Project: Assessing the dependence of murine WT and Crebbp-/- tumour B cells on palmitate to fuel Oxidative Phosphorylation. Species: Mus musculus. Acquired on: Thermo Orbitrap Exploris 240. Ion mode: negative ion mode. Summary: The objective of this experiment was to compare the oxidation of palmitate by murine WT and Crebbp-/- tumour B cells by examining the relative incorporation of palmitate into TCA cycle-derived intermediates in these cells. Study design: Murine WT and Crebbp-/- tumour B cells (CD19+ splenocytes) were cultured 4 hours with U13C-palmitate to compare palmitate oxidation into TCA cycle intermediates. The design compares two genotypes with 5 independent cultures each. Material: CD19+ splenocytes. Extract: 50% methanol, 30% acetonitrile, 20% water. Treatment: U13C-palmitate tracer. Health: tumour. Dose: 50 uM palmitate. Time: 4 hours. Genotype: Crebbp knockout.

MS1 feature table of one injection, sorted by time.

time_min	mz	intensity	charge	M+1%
4.38	304.053	8.5e4	-	-
4.39	83.025	2.3e5	-	-
4.39	109.041	1.8e5	-	-
4.39	91.030	1.1e5	-	-
4.39	145.051	1.1e5	-	-
4.39	92.025	9.7e4	-	-
4.39	82.042	5.9e4	-	-
4.39	105.046	5.7e4	-	-
4.39	108.020	4.8e4	-	-
4.39	123.056	4.6e4	-	-
4.41	286.010	4.2e4	-	-
4.41	259.921	3.9e4	-	-
4.44	165.058	1.1e5	-	-
4.49	237.124	7.5e5	-	-
4.49	272.108	5.2e4	-	-
4.50	270.102	1.5e5	-	-
4.53	202.108	4.7e4	-	-
4.55	226.003	3.9e4	-	-
4.57	79.957	8.2e4	-	-
4.58	141.021	3.9e4	-	-
4.60	124.991	4.9e5	-	-
4.61	187.072	8.4e4	-	-
4.63	166.050	5.2e4	-	-
4.63	298.957	4.1e4	-	-
4.64	80.965	7.4e5	-	-
4.66	96.977	1.2e5	-	-
4.66	146.046	6.5e4	-	-
4.67	189.040	4.0e5	1	9
4.67	116.072	2.1e5	-	-
4.69	178.072	2.3e5	-	-
4.69	209.024	6.2e4	-	-
4.69	382.206	4.8e4	-	-
4.71	538.247	7.2e4	1	25
4.71	359.076	5.7e4	-	-
4.72	296.074	2.8e5	1	14
4.72	403.183	9.0e4	-	-
4.72	257.925	4.9e4	-	-
4.74	233.078	4.2e5	1	11
4.74	283.133	6.3e4	-	-
4.74	269.055	6.2e4	-	-
4.74	373.092	5.6e4	-	-
4.75	143.046	1.6e5	-	-
4.75	267.074	8.1e4	-	-
4.77	176.010	1.5e5	-	-
4.77	166.057	1.4e5	-	-
4.77	415.029	7.2e4	-	-
4.80	106.041	6.4e5	-	-
4.80	83.025	1.6e5	-	-
4.80	109.041	1.5e5	-	-
4.80	91.030	1.0e5	-	-
4.80	82.042	6.8e4	-	-
4.80	444.166	5.0e4	-	-
4.80	123.056	4.4e4	-	-
4.82	165.058	1.0e5	-	-
4.86	410.042	1.2e5	-	-
4.88	469.012	5.0e4	-	-
4.89	106.041	1.9e5	-	-
4.91	80.965	7.5e5	-	-
4.91	323.008	4.2e4	-	-
4.93	237.092	8.8e4	-	-
4.93	166.050	6.0e4	-	-
4.94	148.044	4.5e5	-	-
4.94	322.009	3.4e5	-	-
4.94	392.031	7.9e4	-	-
4.96	95.980	1.9e5	-	-
4.96	359.131	6.3e4	-	-
4.96	102.020	5.4e4	-	-
4.96	324.005	4.1e4	-	-
4.97	106.041	2.8e5	-	-
4.97	411.090	1.1e5	-	-
4.97	165.058	9.7e4	-	-
4.97	95.025	5.1e4	-	-
4.97	358.880	5.0e4	-	-
4.97	92.025	3.9e4	-	-
4.99	185.022	6.9e4	-	-
5.04	80.965	7.6e5	-	-
5.04	470.009	1.8e5	-	-
5.05	157.123	7.5e5	-	-
5.08	603.119	5.5e4	-	-
5.08	228.018	5.5e4	-	-
5.11	237.124	7.8e5	-	-
5.11	203.082	6.9e5	-	-
5.11	471.008	4.0e4	-	-
5.13	235.954	1.3e5	-	-
5.13	168.059	4.2e4	-	-
5.14	165.058	9.4e4	-	-
5.16	80.965	7.5e5	-	-
5.16	272.883	1.2e5	-	-
5.16	366.035	1.1e5	-	-
5.16	292.891	6.9e4	-	-
5.16	195.906	6.1e4	-	-
5.16	166.050	5.8e4	-	-
5.18	194.906	4.2e5	-	-
5.18	183.082	1.5e5	-	-
5.18	310.902	8.5e4	-	-
5.18	166.050	6.8e4	-	-
5.18	165.021	4.9e4	-	-
5.18	137.036	4.2e4	-	-
5.19	625.258	7.1e4	-	-
5.21	414.170	2.9e5	1	18
